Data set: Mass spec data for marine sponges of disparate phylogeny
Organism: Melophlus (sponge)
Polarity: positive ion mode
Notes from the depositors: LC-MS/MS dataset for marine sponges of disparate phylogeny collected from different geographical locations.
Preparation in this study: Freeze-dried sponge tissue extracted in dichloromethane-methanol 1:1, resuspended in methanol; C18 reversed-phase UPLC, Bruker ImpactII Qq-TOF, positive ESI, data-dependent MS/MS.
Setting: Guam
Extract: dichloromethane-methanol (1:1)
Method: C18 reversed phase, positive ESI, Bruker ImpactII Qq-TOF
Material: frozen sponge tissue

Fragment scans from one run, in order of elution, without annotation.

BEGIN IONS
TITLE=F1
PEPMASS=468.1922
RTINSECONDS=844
91.054 35
93.070 37
104.070 999
105.071 64
119.085 38
131.085 44
199.147 43
368.352 42
466.195 142
468.193 178
END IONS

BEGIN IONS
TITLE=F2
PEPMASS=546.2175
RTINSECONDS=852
150.051 38
466.291 223
467.295 59
533.279 88
546.218 999
END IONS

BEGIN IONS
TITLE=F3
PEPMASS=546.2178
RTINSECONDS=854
150.052 38
466.292 251
467.296 65
533.279 76
546.219 999
END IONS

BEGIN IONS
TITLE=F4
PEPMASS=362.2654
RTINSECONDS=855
104.070 35
362.267 999
END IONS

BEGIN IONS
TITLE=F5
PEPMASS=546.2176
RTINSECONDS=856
150.052 48
466.294 240
467.298 66
533.282 90
546.219 999
END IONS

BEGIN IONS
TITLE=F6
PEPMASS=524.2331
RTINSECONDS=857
116.070 33
118.086 999
119.088 53
442.293 62
492.211 49
494.211 39
506.228 55
508.225 47
522.220 215
524.226 240
END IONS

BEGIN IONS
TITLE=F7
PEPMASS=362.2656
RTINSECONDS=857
362.267 999
END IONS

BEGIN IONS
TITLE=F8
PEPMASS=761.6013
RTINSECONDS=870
104.070 21
184.073 390
185.076 22
350.266 31
420.308 999
421.311 250
422.316 42
436.293 46
758.568 26
END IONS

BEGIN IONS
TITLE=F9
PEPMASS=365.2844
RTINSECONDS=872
126.055 238
128.070 196
154.049 531
348.253 253
365.285 999
END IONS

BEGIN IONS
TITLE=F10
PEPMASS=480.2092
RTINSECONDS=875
91.054 46
104.070 46
105.070 49
118.086 999
119.087 67
128.070 95
154.049 135
172.060 50
187.147 46
480.211 106
END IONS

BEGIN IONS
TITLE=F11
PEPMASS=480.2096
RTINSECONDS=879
91.053 37
105.069 31
117.070 25
118.086 999
119.088 55
128.069 32
131.085 30
154.049 39
199.147 23
480.210 110
END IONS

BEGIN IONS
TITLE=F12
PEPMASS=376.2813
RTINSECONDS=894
156.137 25
376.281 999
END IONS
